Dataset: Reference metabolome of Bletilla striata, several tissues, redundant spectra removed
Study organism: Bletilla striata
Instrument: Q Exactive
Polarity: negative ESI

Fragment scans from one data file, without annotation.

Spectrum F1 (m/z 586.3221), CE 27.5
  61.9883;100
  78.9589;22
  152.9957;10
  145.0291;6
  255.2319;6
  59.0136;6
  117.9184;5
  483.2695;4

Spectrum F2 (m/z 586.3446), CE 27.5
  61.9883;100

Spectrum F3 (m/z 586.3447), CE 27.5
  61.9883;100

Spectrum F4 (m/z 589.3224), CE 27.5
  75.0087;100

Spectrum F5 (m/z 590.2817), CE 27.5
  61.9883;100

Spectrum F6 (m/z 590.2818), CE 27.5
  61.9883;100

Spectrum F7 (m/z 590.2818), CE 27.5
  61.9883;100

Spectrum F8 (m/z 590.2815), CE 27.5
  61.9883;100

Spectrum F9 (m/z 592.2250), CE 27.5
  61.9883;100
  163.0400;6

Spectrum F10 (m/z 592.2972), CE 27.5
  61.9883;100
  80.9652;6

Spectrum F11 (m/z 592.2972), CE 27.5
  61.9883;100

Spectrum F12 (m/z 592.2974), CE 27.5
  61.9883;100

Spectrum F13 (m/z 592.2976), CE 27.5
  61.9883;100
  121.0296;35
  209.0454;24

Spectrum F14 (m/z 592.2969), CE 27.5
  61.9883;100

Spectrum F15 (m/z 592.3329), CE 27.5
  61.9883;100

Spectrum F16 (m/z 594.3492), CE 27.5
  61.9883;100

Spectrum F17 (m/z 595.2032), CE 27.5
  333.0766;100
  390.0744;43
  361.0714;29
  59.0138;25
  227.0348;21
  391.0812;14
  297.0402;13
  179.1078;11
  362.0791;7
  239.0355;7
  334.0814;7
  501.0986;6
  269.0450;5
  267.0273;5

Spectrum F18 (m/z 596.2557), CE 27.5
  61.9883;100

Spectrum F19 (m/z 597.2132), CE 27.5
  431.1495;100
  401.1020;42
  165.0556;41
  385.1082;18
  416.1263;12
  370.0843;9
  432.1539;8
  342.0882;7
  330.0892;7
  358.0837;6
  59.0138;6
  341.0820;6
  61.9883;6
  384.0977;5
  402.1050;5
  447.1447;5
  302.0942;4
  121.0657;4

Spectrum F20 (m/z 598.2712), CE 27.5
  61.9883;100
  153.0557;11
  154.0591;5
  418.1791;5

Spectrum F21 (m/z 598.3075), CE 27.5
  61.9883;100

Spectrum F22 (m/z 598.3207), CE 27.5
  84.0091;100
  277.2172;44
  78.9590;28
  152.9958;24
  280.2366;13
  154.9999;12
  281.2386;10
  82.9541;10
  153.9996;7
  253.0930;6
  279.2324;5
  80.9633;4

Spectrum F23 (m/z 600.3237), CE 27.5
  61.9883;100

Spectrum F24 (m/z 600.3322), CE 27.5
  61.9883;100

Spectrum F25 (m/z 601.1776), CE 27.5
  315.0726;100
  108.0213;56
  152.0115;27
  109.0293;21
  153.0193;18
  560.6645;16
  126.8656;16
  81.0126;16
  77.9964;15
  136.0555;13
  71.0191;13

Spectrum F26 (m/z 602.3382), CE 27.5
  61.9883;100

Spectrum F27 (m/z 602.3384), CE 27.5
  61.9883;100

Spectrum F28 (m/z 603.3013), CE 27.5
  89.0244;100
  88.9880;44
  88.0040;10
  60.9930;7

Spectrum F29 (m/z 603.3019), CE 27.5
  89.0244;100
  88.9880;29
  88.0041;8
  277.2163;7
  60.9930;5

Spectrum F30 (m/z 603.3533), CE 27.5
  59.0138;100
  307.1923;5
  61.9882;5

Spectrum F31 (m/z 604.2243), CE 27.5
  61.9883;100
  435.1870;10
  129.0558;5

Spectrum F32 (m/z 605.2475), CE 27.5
  605.2481;100
  96.9601;80
  79.9573;6
  263.1317;6

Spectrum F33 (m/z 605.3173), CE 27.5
  89.0244;100
  88.9881;36
  88.0041;9
  60.9930;8

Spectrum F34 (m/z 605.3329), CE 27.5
  277.2171;100
  59.0138;76
  278.2206;5

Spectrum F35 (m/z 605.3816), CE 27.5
  291.1963;100
  605.3823;32
  78.9590;26
  165.1283;26
  313.1782;24
  346.0553;17
  247.2062;13
  244.1081;9
  96.9696;7
  273.1857;7
  292.1998;6

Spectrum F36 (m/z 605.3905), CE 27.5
  309.2796;100
  59.0137;14
  253.0928;13
  310.2836;8
  61.9882;5

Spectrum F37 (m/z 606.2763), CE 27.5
  61.9883;100

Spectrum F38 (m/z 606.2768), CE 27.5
  61.9883;100

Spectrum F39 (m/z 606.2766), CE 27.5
  61.9883;100

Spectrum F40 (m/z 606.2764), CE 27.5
  61.9883;100
